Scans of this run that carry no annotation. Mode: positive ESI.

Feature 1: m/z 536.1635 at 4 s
mz <- c(147.0659, 149.0450, 167.0556, 221.0844, 223.0638, 225.0426, 239.0950, 281.0515, 299.0621, 326.9658, 341.0181, 344.9766, 355.0709, 359.0290, 415.0369, 503.1083)
y <- c(23, 500, 151, 107, 105, 32, 68, 585, 1000, 42, 78, 208, 22, 160, 452, 29)

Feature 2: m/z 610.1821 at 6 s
mz <- c(149.0451, 167.0556, 221.0845, 225.0430, 239.0952, 266.9994, 281.0516, 285.0099, 299.0621, 344.9771, 355.0705, 373.0810, 400.9852, 415.0370, 418.9958, 489.0562)
y <- c(159, 48, 246, 25, 155, 30, 129, 285, 229, 47, 1000, 21, 108, 97, 84, 24)

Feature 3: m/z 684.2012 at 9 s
mz <- c(149.0451, 167.0557, 221.0844, 223.0637, 225.0431, 239.0950, 281.0516, 285.0099, 299.0620, 324.9897, 341.0181, 355.0702, 359.0290, 400.9840, 415.0380, 418.9961, 429.0897, 475.0032)
y <- c(318, 103, 322, 56, 320, 190, 100, 242, 191, 23, 457, 515, 1000, 103, 24, 83, 191, 52)

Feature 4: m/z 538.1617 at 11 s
mz <- c(149.0450, 150.0439, 151.0416, 167.0556, 169.0518, 221.0844, 223.0665, 225.0576, 239.0949, 241.0917, 281.0515, 282.0518, 283.0486, 299.0620, 300.0625, 301.0591, 328.9628, 343.0159, 344.9761, 345.9781, 346.9744, 357.0669, 359.0286, 360.0281, 361.0266, 415.0347, 416.0372, 417.0350)
y <- c(879, 123, 243, 251, 67, 136, 105, 56, 81, 56, 487, 222, 589, 831, 411, 1000, 56, 82, 141, 91, 325, 37, 78, 50, 217, 79, 99, 703)

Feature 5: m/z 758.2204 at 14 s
mz <- c(149.0451, 167.0556, 221.0844, 223.0632, 225.0430, 239.0948, 281.0515, 285.0099, 295.1021, 299.0621, 341.0182, 344.9761, 355.0705, 359.0288, 400.9843, 415.0368, 429.0890, 460.9558, 475.0044, 503.1073)
y <- c(435, 149, 327, 31, 226, 243, 567, 76, 48, 1000, 320, 123, 495, 670, 27, 566, 353, 22, 59, 108)

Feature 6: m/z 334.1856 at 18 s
mz <- c(95.0904, 99.0934, 111.1423, 115.0972, 141.0793, 149.0780, 169.1075, 171.1993, 187.1544, 204.2067, 207.0308, 220.2713, 229.1663, 239.2146, 249.1172, 260.3284, 267.3365, 271.1663, 274.3088, 275.1206, 283.2279, 289.2489, 295.8967, 297.2808, 298.2749, 299.2737, 316.2994, 317.1825)
y <- c(61, 169, 55, 224, 128, 144, 184, 117, 89, 127, 108, 50, 70, 55, 122, 63, 85, 333, 93, 57, 53, 58, 53, 81, 70, 136, 382, 1000)

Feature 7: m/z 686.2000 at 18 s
mz <- c(149.0451, 151.0418, 167.0559, 221.0847, 222.0837, 223.0797, 225.0431, 226.0434, 227.0392, 239.0950, 281.0508, 285.0100, 286.0104, 287.0078, 299.0629, 300.0630, 301.0579, 341.0184, 342.0178, 343.0161, 355.0703, 356.0698, 357.0681, 359.0290, 360.0290, 361.0268, 402.9822, 431.0885)
y <- c(550, 77, 144, 468, 85, 162, 443, 108, 163, 329, 188, 286, 76, 152, 171, 69, 103, 420, 198, 357, 476, 184, 495, 983, 466, 1000, 119, 244)

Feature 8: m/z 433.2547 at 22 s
mz <- c(98.9844, 208.9532, 210.9503, 212.9468, 320.9196, 322.9175)
y <- c(1000, 287, 351, 40, 71, 57)

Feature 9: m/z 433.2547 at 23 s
mz <- c(99.0478, 208.9740, 210.9846, 289.2330, 293.2088, 318.9742, 320.0483, 320.9384, 321.8907, 322.9350, 324.0106, 343.2352, 344.0618, 345.1119, 359.0826, 373.1542, 375.0413, 388.3825, 389.2124, 397.1129, 415.2218, 416.3185, 424.3011, 433.2494)
y <- c(29, 80, 78, 31, 23, 190, 34, 1000, 112, 899, 45, 38, 23, 23, 23, 35, 24, 37, 49, 26, 129, 128, 21, 51)

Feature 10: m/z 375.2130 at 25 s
mz <- c(97.0992, 123.0949, 169.0773, 189.0576, 197.1431, 219.1332, 245.1741, 246.1789, 247.1787, 270.2035, 273.1949, 285.3521, 287.1736, 289.0056, 293.8444, 298.1605, 309.9058, 315.1524, 317.2942, 329.3390, 331.0961, 331.9514, 333.0667, 340.3034, 342.6871, 357.2177, 358.3824, 359.3019)
y <- c(76, 58, 84, 71, 75, 82, 56, 101, 63, 56, 49, 53, 72, 131, 53, 94, 67, 151, 122, 191, 215, 55, 48, 219, 79, 1000, 490, 55)

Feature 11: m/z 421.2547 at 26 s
mz <- c(155.0417, 193.1667, 269.1877, 277.1859, 303.1199, 307.1148, 308.1045, 315.2791, 321.1133, 333.3690, 337.1932, 341.3326, 343.2691, 358.2855, 359.1197, 360.1728, 361.2687, 362.1613, 363.1856, 367.3572, 372.3028, 376.3662, 377.1614, 385.4723, 386.3680, 394.9283, 403.3133, 404.3135)
y <- c(145, 50, 56, 65, 52, 45, 46, 44, 56, 117, 83, 53, 80, 73, 103, 45, 188, 169, 195, 51, 63, 547, 194, 153, 75, 71, 1000, 345)

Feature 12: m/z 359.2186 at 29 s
mz <- c(137.1593, 159.0543, 167.1681, 168.1775, 169.0629, 185.1651, 197.2538, 229.1326, 231.2473, 246.2288, 247.3089, 249.7508, 256.8853, 267.1130, 271.1063, 285.1762, 295.3173, 297.8152, 299.0258, 300.0064, 301.2577, 313.3349, 317.1780, 323.2520, 331.1747, 341.1855, 342.1652, 359.2184)
y <- c(60, 79, 150, 61, 109, 80, 111, 109, 93, 59, 105, 76, 103, 138, 136, 100, 99, 73, 177, 116, 104, 84, 82, 130, 69, 1000, 258, 360)

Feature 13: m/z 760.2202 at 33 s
mz <- c(149.0449, 151.0419, 167.0556, 221.0842, 225.0435, 239.0953, 281.0512, 282.0508, 283.0480, 299.0620, 300.0620, 301.0591, 341.0175, 342.0168, 343.0158, 344.9760, 355.0697, 356.0692, 357.0687, 359.0280, 360.0295, 361.0253, 415.0378, 416.0354, 417.0348, 429.0885, 431.0872, 505.1063)
y <- c(701, 108, 146, 321, 248, 202, 542, 237, 268, 1000, 353, 466, 207, 116, 253, 105, 404, 136, 334, 422, 271, 401, 393, 185, 323, 167, 345, 130)

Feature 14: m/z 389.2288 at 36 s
mz <- c(165.1223, 167.0208, 204.9777, 209.2155, 226.2805, 235.0004, 249.1752, 259.2268, 275.0799, 279.1430, 285.2864, 312.2236, 325.1082, 326.1823, 329.1719, 330.2547, 330.9809, 332.8589, 343.2904, 344.3379, 345.2686, 345.9978, 353.4251, 354.2532, 359.1249, 361.1093, 371.2347, 372.1989)
y <- c(86, 147, 147, 172, 94, 87, 105, 193, 101, 98, 141, 113, 157, 230, 437, 115, 101, 119, 201, 207, 350, 222, 346, 185, 207, 89, 993, 1000)

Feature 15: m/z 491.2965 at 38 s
mz <- c(212.0130, 300.2100, 329.1537, 333.1451, 360.9273, 370.2793, 393.1030, 402.8691, 406.0092, 410.2075, 414.2853, 417.1912, 430.8502, 431.6902, 433.0318, 435.1279, 440.3745, 442.4362, 445.3189, 446.5243, 449.0441, 454.9675, 456.2581, 463.1154, 469.4725, 473.1725, 474.0533, 481.7109)
y <- c(104, 80, 110, 68, 67, 77, 91, 128, 95, 86, 157, 96, 281, 85, 184, 124, 82, 62, 107, 110, 67, 124, 186, 75, 67, 1000, 155, 71)

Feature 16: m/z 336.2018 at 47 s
mz <- c(97.0577, 99.0640, 101.0906, 109.0863, 143.1448, 165.1299, 191.0865, 201.1436, 217.2021, 228.8769, 233.1914, 243.2704, 245.2268, 248.0044, 249.1789, 250.9135, 265.0183, 273.1203, 276.1295, 276.9352, 288.2304, 291.2338, 292.1721, 293.0551, 294.0471, 301.2398, 318.2616, 319.1662)
y <- c(58, 42, 50, 70, 76, 84, 48, 81, 51, 68, 141, 45, 44, 79, 67, 108, 76, 189, 135, 152, 45, 99, 107, 84, 85, 297, 1000, 901)

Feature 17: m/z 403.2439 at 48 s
mz <- c(146.9056, 168.0122, 195.0724, 197.1073, 225.1571, 255.2125, 269.2153, 271.3409, 300.1732, 305.2581, 314.1667, 322.2820, 325.3733, 329.0109, 339.0365, 341.1117, 343.0399, 344.0695, 345.1229, 357.3750, 359.3788, 360.7085, 367.4043, 368.3128, 369.2940, 385.2710, 386.2820, 387.2347)
y <- c(102, 72, 156, 137, 62, 172, 107, 216, 64, 79, 66, 85, 64, 258, 225, 177, 222, 148, 113, 64, 79, 106, 143, 180, 104, 1000, 442, 123)

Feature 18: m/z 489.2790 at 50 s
mz <- c(123.0772, 197.1223, 210.7956, 305.1503, 306.1155, 327.3264, 328.3039, 341.1992, 349.1984, 357.2779, 369.2480, 370.2392, 401.0855, 401.9942, 413.4128, 417.2108, 429.1991, 431.2211, 444.8867, 446.1083, 447.0669, 453.2305, 457.3352, 459.2583, 471.3089, 472.2980, 477.4559, 481.0358)
y <- c(119, 118, 126, 179, 122, 474, 984, 125, 156, 162, 125, 148, 655, 219, 120, 176, 448, 333, 133, 149, 278, 162, 121, 274, 1000, 761, 132, 167)

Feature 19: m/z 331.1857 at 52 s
mz <- c(137.1437, 147.1573, 175.1482, 179.1795, 183.2206, 190.8537, 193.8007, 203.2036, 205.2368, 217.2382, 225.2404, 229.2348, 231.2526, 233.0705, 239.1177, 247.2833, 253.0835, 255.1241, 268.1823, 269.3202, 271.2033, 285.2744, 287.2138, 288.3436, 295.2391, 313.1353, 314.0355, 316.1815)
y <- c(144, 160, 80, 104, 132, 124, 116, 110, 148, 101, 145, 126, 171, 167, 122, 87, 890, 500, 93, 146, 330, 264, 358, 96, 171, 1000, 290, 108)

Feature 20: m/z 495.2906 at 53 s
mz <- c(219.1054, 323.2038, 325.0067, 347.2376, 365.1715, 371.2519, 372.8481, 377.3461, 379.2641, 389.3894, 395.1295, 397.1867, 407.2661, 409.1622, 413.3168, 421.2648, 423.3347, 433.1867, 435.1923, 435.9821, 437.2004, 439.3354, 451.1053, 460.0699, 465.3347, 467.1347, 477.1412, 478.1895)
y <- c(123, 67, 69, 85, 115, 103, 208, 68, 122, 67, 96, 268, 130, 87, 66, 133, 87, 118, 407, 109, 266, 447, 226, 101, 250, 81, 1000, 280)

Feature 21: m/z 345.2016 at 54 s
mz <- c(137.1491, 144.9725, 154.8737, 169.1278, 197.1304, 201.2099, 213.1531, 229.2240, 235.1852, 247.2772, 247.9442, 249.0180, 253.2276, 254.1130, 255.2763, 271.1830, 281.8932, 283.2588, 285.2252, 300.2129, 301.1905, 304.1916, 309.1289, 313.2481, 327.2735, 328.3611, 336.2267, 340.2566)
y <- c(94, 169, 143, 205, 129, 95, 125, 114, 101, 162, 177, 100, 117, 95, 186, 447, 140, 182, 671, 104, 278, 139, 253, 123, 1000, 232, 99, 93)

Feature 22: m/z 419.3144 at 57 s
mz <- c(127.1436, 141.1119, 149.0557, 264.9143, 271.0779, 274.2776, 275.1270, 276.0707, 293.1803, 303.1348, 311.0332, 317.1487, 323.0156, 329.0906, 338.1332, 342.2259, 345.3137, 356.3108, 359.1173, 361.2257, 373.4099, 374.3835, 377.9880, 383.2266, 384.2918, 391.2318, 401.3941, 402.4040)
y <- c(555, 118, 138, 78, 82, 180, 1000, 66, 512, 83, 69, 65, 73, 88, 100, 64, 161, 113, 512, 173, 113, 135, 66, 93, 77, 68, 950, 357)

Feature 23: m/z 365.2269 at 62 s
mz <- c(153.0543, 167.1142, 179.2099, 193.1499, 235.2180, 251.1219, 261.0934, 263.1160, 264.8717, 267.2194, 277.2042, 278.1023, 290.2130, 291.1536, 305.1632, 306.1004, 307.1838, 308.2315, 319.1897, 321.1866, 321.9617, 323.8563, 329.2471, 330.3056, 337.1785, 347.3200, 348.1504, 365.2221)
y <- c(52, 63, 48, 58, 45, 53, 40, 44, 77, 95, 95, 77, 50, 76, 372, 41, 149, 79, 47, 59, 57, 64, 135, 95, 78, 1000, 108, 233)

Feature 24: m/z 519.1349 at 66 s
mz <- c(267.3036, 281.1111, 289.1674, 292.0586, 331.2838, 345.3224, 347.1615, 387.2097, 399.3264, 412.5034, 414.1258, 417.2703, 431.3253, 447.3313, 457.0758, 459.1338, 461.2670, 464.1466, 465.2381, 475.1600, 476.0804, 484.2580, 487.2870, 491.2345, 501.3395, 502.4046, 503.2516, 510.8018)
y <- c(146, 944, 179, 159, 143, 183, 254, 353, 147, 192, 164, 174, 144, 170, 399, 1000, 507, 227, 329, 286, 198, 326, 299, 140, 962, 273, 750, 452)

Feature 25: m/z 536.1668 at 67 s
mz <- c(147.0659, 149.0451, 167.0557, 221.0845, 223.0638, 225.0434, 239.0952, 281.0516, 299.0622, 326.9660, 341.0184, 344.9768, 355.0702, 359.0291, 415.0371, 503.1083)
y <- c(22, 488, 163, 102, 104, 34, 62, 561, 1000, 40, 81, 216, 25, 169, 458, 31)

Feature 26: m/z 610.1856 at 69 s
mz <- c(149.0450, 167.0556, 221.0843, 225.0429, 239.0950, 266.9987, 281.0515, 285.0098, 299.0620, 344.9765, 355.0703, 373.0805, 400.9852, 415.0369, 418.9956, 489.0562)
y <- c(168, 58, 258, 22, 169, 31, 125, 286, 216, 44, 1000, 22, 117, 98, 74, 21)

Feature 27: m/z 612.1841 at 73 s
mz <- c(149.0450, 151.0416, 167.0558, 221.0843, 222.0848, 223.0810, 239.0948, 240.0957, 241.0913, 267.0004, 268.9944, 281.0515, 282.0522, 283.0488, 285.0098, 286.0097, 287.0070, 299.0620, 300.0623, 301.0585, 346.9752, 355.0700, 356.0705, 357.0682, 401.9863, 402.9833, 417.0345, 420.9928)
y <- c(753, 159, 220, 632, 200, 237, 431, 99, 158, 118, 90, 257, 85, 210, 1000, 437, 683, 558, 202, 345, 170, 725, 339, 959, 94, 321, 133, 273)

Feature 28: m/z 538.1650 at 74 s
mz <- c(149.0450, 150.0438, 151.0417, 167.0557, 169.0522, 221.0844, 223.0653, 225.0548, 239.0945, 241.0911, 281.0513, 282.0519, 283.0486, 299.0620, 300.0626, 301.0592, 341.0174, 343.0158, 344.9764, 345.9780, 346.9745, 359.0290, 360.0293, 361.0260, 415.0373, 416.0376, 417.0349, 505.1059)
y <- c(877, 106, 225, 264, 66, 129, 112, 72, 72, 41, 493, 238, 566, 869, 430, 1000, 43, 108, 119, 72, 286, 87, 55, 228, 99, 107, 825, 64)

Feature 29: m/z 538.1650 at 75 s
mz <- c(280.9922, 281.9743, 283.0079, 504.2413, 505.1458, 520.0038, 521.1325)
y <- c(76, 34, 126, 22, 349, 48, 1000)

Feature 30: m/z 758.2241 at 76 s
mz <- c(149.0450, 167.0555, 221.0844, 225.0431, 239.0948, 281.0515, 285.0090, 295.1030, 299.0621, 341.0179, 344.9776, 355.0705, 359.0291, 415.0370, 429.0893, 475.0023, 503.1068)
y <- c(404, 138, 316, 234, 211, 525, 74, 48, 1000, 277, 79, 506, 628, 566, 377, 40, 161)

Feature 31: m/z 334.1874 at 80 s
mz <- c(97.0944, 99.1110, 101.1346, 109.0432, 111.0112, 113.0854, 115.1052, 123.0574, 149.0551, 155.1685, 157.1059, 167.1349, 169.1119, 171.1796, 227.1672, 229.1935, 230.9953, 241.2464, 253.1037, 257.1666, 267.0949, 271.2166, 274.3048, 281.1681, 292.2295, 299.2098, 316.2908, 317.2017)
y <- c(169, 68, 117, 84, 149, 144, 65, 204, 210, 103, 193, 107, 167, 265, 75, 76, 70, 83, 70, 130, 123, 64, 116, 71, 121, 232, 521, 1000)

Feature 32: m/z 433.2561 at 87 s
mz <- c(98.9844, 208.9529, 210.9500, 212.9474, 320.9191, 322.9166)
y <- c(1000, 205, 271, 24, 42, 44)

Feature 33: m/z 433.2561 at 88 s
mz <- c(99.0400, 122.9256, 126.9563, 149.0733, 170.1504, 209.0050, 211.0732, 251.1103, 289.1644, 307.1852, 319.0425, 320.3489, 320.9852, 322.0649, 322.9658, 324.0718, 333.2697, 335.1711, 344.1941, 345.2340, 370.3773, 373.1284, 388.3569, 389.2201, 397.4096, 398.3304, 415.3734, 416.2605)
y <- c(40, 22, 22, 26, 24, 76, 157, 26, 25, 25, 145, 35, 1000, 113, 868, 59, 25, 42, 24, 28, 37, 75, 21, 71, 32, 37, 239, 140)

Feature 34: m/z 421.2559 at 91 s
mz <- c(183.0607, 193.1717, 216.0466, 229.0993, 261.2299, 266.1105, 275.2285, 276.2893, 293.1520, 309.2004, 317.3191, 321.2320, 322.9912, 331.0785, 333.1853, 343.2188, 347.2698, 360.1757, 361.2610, 362.2067, 363.4191, 366.0431, 375.3731, 377.1156, 378.0427, 403.2059, 404.1844, 405.0952)
y <- c(106, 131, 128, 119, 116, 100, 157, 176, 96, 120, 113, 256, 132, 185, 112, 101, 265, 134, 698, 300, 330, 118, 208, 364, 123, 1000, 853, 159)

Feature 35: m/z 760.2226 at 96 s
mz <- c(149.0449, 167.0551, 221.0845, 225.0423, 239.0947, 281.0504, 282.0523, 283.0482, 285.0100, 299.0616, 300.0617, 301.0593, 341.0180, 343.0167, 344.9767, 355.0690, 356.0703, 357.0688, 359.0286, 360.0275, 361.0261, 415.0367, 416.0380, 417.0353, 429.0867, 430.0880, 431.0865, 505.1051)
y <- c(655, 198, 296, 267, 228, 532, 171, 303, 97, 1000, 378, 521, 203, 194, 94, 344, 186, 301, 493, 250, 472, 313, 161, 510, 176, 120, 264, 108)

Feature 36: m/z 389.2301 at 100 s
mz <- c(109.1098, 144.9749, 171.1716, 174.1140, 179.0337, 183.0740, 213.1029, 225.1134, 241.1906, 247.0811, 257.1743, 279.1878, 286.2700, 291.1281, 309.1142, 326.0634, 326.9937, 329.0471, 330.0769, 331.2533, 344.1483, 345.1570, 346.1420, 348.0092, 355.2436, 371.1128, 372.2274, 373.0995)
y <- c(44, 48, 55, 45, 72, 40, 43, 59, 36, 34, 57, 66, 65, 75, 50, 127, 39, 264, 34, 37, 72, 279, 71, 36, 64, 1000, 558, 130)

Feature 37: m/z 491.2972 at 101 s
mz <- c(169.1837, 170.1651, 239.0829, 255.7745, 305.1290, 315.1077, 317.2797, 321.3050, 341.1468, 359.1888, 361.1584, 379.0527, 387.1232, 391.2944, 403.2284, 405.2225, 426.9216, 429.3140, 431.1836, 433.2407, 438.2446, 445.7525, 447.2083, 455.3697, 461.1604, 470.2358, 473.2128, 474.2392)
y <- c(70, 86, 134, 128, 70, 72, 78, 70, 167, 207, 128, 97, 101, 199, 346, 97, 75, 152, 443, 351, 182, 109, 416, 171, 123, 122, 1000, 906)

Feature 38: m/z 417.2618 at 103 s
mz <- c(171.9678, 197.1820, 209.2684, 255.2506, 263.0933, 271.1873, 297.1184, 301.9300, 303.1356, 312.3238, 329.1845, 336.1555, 337.1156, 341.1865, 343.3063, 345.4038, 355.2513, 357.0953, 358.9805, 372.7937, 381.3616, 382.2731, 383.3667, 391.2790, 399.1531, 400.2539, 401.2881, 417.2589)
y <- c(77, 84, 77, 105, 87, 77, 130, 97, 96, 101, 280, 141, 82, 87, 231, 134, 181, 258, 466, 509, 136, 97, 80, 118, 1000, 947, 161, 219)

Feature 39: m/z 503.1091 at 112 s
mz <- c(221.2245, 237.2108, 239.1682, 271.1611, 281.0948, 303.1341, 313.1719, 315.3551, 327.0550, 329.2642, 333.1655, 341.0552, 373.2374, 384.2372, 385.3567, 405.4283, 415.1901, 416.8870, 427.4762, 443.1482, 445.3776, 459.1700, 468.2018, 469.2131, 473.1491, 484.7796, 485.4089, 486.4123)
y <- c(151, 34, 36, 42, 1000, 35, 45, 42, 33, 34, 35, 247, 57, 41, 40, 39, 476, 66, 37, 166, 97, 103, 71, 46, 64, 196, 292, 114)

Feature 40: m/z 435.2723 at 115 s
mz <- c(98.9843, 106.9040, 203.1793, 208.9531, 210.9501, 212.9472, 214.8260, 289.1972, 322.9188)
y <- c(1000, 23, 25, 103, 314, 119, 22, 22, 52)

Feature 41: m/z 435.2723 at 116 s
mz <- c(170.1198, 191.0726, 211.0866, 213.0417, 213.9411, 271.1251, 317.2529, 320.9673, 322.9750, 324.0113, 325.0253, 337.2771, 347.1870, 361.2515, 363.1158, 372.3274, 375.2444, 377.2816, 389.2317, 391.1248, 392.0902, 393.0516, 399.4797, 400.3588, 412.9793, 417.2612, 418.3041, 435.2773)
y <- c(25, 29, 93, 59, 28, 22, 22, 321, 1000, 56, 350, 41, 47, 47, 26, 58, 129, 71, 25, 73, 37, 21, 25, 67, 31, 407, 83, 340)

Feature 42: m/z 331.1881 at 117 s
mz <- c(137.0824, 170.0903, 175.0410, 177.0486, 181.1487, 183.1093, 194.9935, 197.0013, 211.1328, 225.2761, 242.9614, 244.2666, 253.0313, 255.0433, 257.1830, 257.8610, 269.1207, 271.1306, 273.2613, 286.1864, 287.0318, 288.0663, 295.2872, 299.2973, 303.3120, 304.9684, 313.2341, 314.2518)
y <- c(74, 70, 109, 138, 61, 128, 86, 47, 110, 53, 102, 76, 1000, 589, 96, 49, 85, 183, 59, 286, 279, 65, 231, 157, 152, 79, 928, 482)

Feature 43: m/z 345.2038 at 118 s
mz <- c(167.2158, 173.1417, 183.9985, 187.2146, 197.1260, 212.0091, 213.0929, 229.1111, 231.2207, 235.1188, 244.1792, 247.1872, 252.9508, 257.0026, 258.0281, 259.2818, 267.1428, 271.2820, 282.3033, 285.0894, 286.1978, 299.2211, 301.2438, 303.2514, 310.6698, 315.2428, 327.3138, 328.2801)
y <- c(76, 64, 88, 133, 191, 65, 165, 170, 100, 64, 108, 152, 113, 123, 63, 69, 102, 493, 87, 313, 104, 133, 254, 115, 78, 98, 1000, 321)

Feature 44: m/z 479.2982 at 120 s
mz <- c(239.0855, 243.8287, 248.1791, 317.2340, 327.0949, 337.2908, 345.2375, 365.1270, 375.1142, 381.0529, 387.4471, 391.3344, 392.2548, 395.0376, 403.1942, 405.1109, 419.1450, 421.3721, 433.3267, 435.1596, 444.3979, 448.1113, 451.1906, 460.6812, 461.3454, 462.3467, 467.9333, 470.2736)
y <- c(73, 82, 73, 75, 82, 78, 71, 66, 132, 209, 65, 142, 91, 85, 123, 82, 556, 401, 196, 194, 75, 72, 164, 166, 1000, 771, 75, 88)

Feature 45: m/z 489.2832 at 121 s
mz <- c(255.1704, 283.0575, 287.2491, 299.1045, 324.1886, 327.3362, 328.2835, 329.3788, 339.1641, 341.1441, 345.3004, 357.2639, 387.3004, 401.1614, 402.0196, 404.3824, 410.0936, 417.1959, 426.9503, 429.0960, 430.1728, 431.4548, 443.3956, 444.2793, 445.1565, 464.7637, 471.2047, 472.1718)
y <- c(170, 112, 168, 120, 161, 634, 851, 118, 168, 133, 167, 261, 152, 395, 224, 125, 191, 131, 154, 419, 229, 125, 177, 179, 223, 217, 1000, 832)

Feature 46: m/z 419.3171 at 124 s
mz <- c(85.0624, 127.0872, 149.0729, 211.1913, 213.1152, 249.2599, 274.0414, 275.1294, 276.2723, 287.1458, 293.2796, 296.3704, 305.3540, 323.3114, 327.2921, 347.7702, 356.2976, 358.3362, 359.1043, 359.9024, 361.3046, 365.4085, 375.8421, 383.3561, 384.1984, 401.2538, 402.2780, 419.3140)
y <- c(148, 516, 246, 72, 99, 76, 112, 1000, 69, 113, 483, 144, 77, 77, 119, 103, 82, 96, 127, 88, 240, 63, 238, 107, 191, 782, 534, 183)

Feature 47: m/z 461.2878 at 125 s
mz <- c(190.9846, 203.1031, 255.0495, 309.2909, 313.1745, 328.0948, 361.0822, 363.8520, 369.4567, 371.1425, 376.1612, 377.0446, 384.9599, 387.2550, 388.2097, 397.1805, 398.3238, 401.1445, 403.2578, 408.2665, 416.6579, 418.0948, 425.2641, 426.3855, 427.2740, 443.2066, 444.2085, 453.0728)
y <- c(63, 67, 193, 80, 80, 60, 74, 142, 64, 117, 141, 63, 190, 148, 63, 100, 160, 75, 73, 104, 270, 120, 59, 243, 65, 1000, 420, 61)

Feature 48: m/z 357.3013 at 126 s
mz <- c(113.1180, 115.0983, 171.1503, 180.1024, 209.1992, 225.1571, 227.0793, 229.2479, 243.2973, 245.3078, 251.2651, 253.0652, 263.2793, 265.0779, 267.2847, 268.2563, 269.1834, 270.2429, 281.3118, 283.2303, 297.1099, 299.1648, 311.2393, 313.2262, 316.2034, 321.2382, 339.2111, 340.1333)
y <- c(185, 375, 74, 77, 130, 55, 188, 50, 113, 728, 54, 129, 52, 68, 65, 76, 223, 101, 54, 85, 312, 66, 254, 190, 72, 228, 1000, 247)

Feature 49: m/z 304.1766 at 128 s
mz <- c(148.1025, 150.1960, 167.1897, 169.0481, 170.0917, 198.1889, 200.1416, 202.7575, 218.1081, 219.1361, 224.9586, 234.1276, 241.2133, 243.9151, 252.7937, 258.2712, 259.0478, 259.9964, 262.0089, 269.1277, 286.2077, 287.1860)
y <- c(53, 23, 113, 25, 51, 43, 42, 73, 43, 57, 64, 26, 77, 103, 32, 112, 85, 32, 29, 24, 296, 1000)

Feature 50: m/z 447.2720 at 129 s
mz <- c(141.1563, 149.0517, 289.1935, 307.2616, 325.1252, 343.1616, 359.2869, 383.3670, 385.2065, 386.6782, 387.3296, 402.3117, 403.1702, 404.3309, 412.1931, 417.2683, 429.3190, 430.3363, 431.1825)
y <- c(71, 48, 118, 60, 21, 36, 46, 21, 26, 23, 39, 34, 34, 26, 47, 27, 136, 148, 1000)

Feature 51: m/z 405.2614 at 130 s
mz <- c(167.0871, 179.0697, 181.1028, 219.0938, 231.1938, 273.0725, 275.1382, 283.0166, 286.1582, 287.1934, 289.2051, 307.1801, 317.0542, 323.2091, 341.1044, 342.2139, 343.0278, 345.1537, 347.1131, 349.1500, 352.2310, 363.1057, 369.3095, 370.1711, 377.1104, 387.2620, 388.2440, 394.2899)
y <- c(70, 72, 96, 82, 179, 109, 272, 103, 79, 79, 211, 84, 99, 173, 98, 179, 121, 321, 76, 77, 107, 86, 140, 97, 110, 1000, 542, 195)

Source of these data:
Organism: Homo sapiens
Instrument: LTQ Orbitrap Velos
Sample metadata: method: lipidomics LC-MS/MS, HSST3 column, positive mode; treatment: mock infection (control); material: primary lung fibroblasts; time: 0 h
Title: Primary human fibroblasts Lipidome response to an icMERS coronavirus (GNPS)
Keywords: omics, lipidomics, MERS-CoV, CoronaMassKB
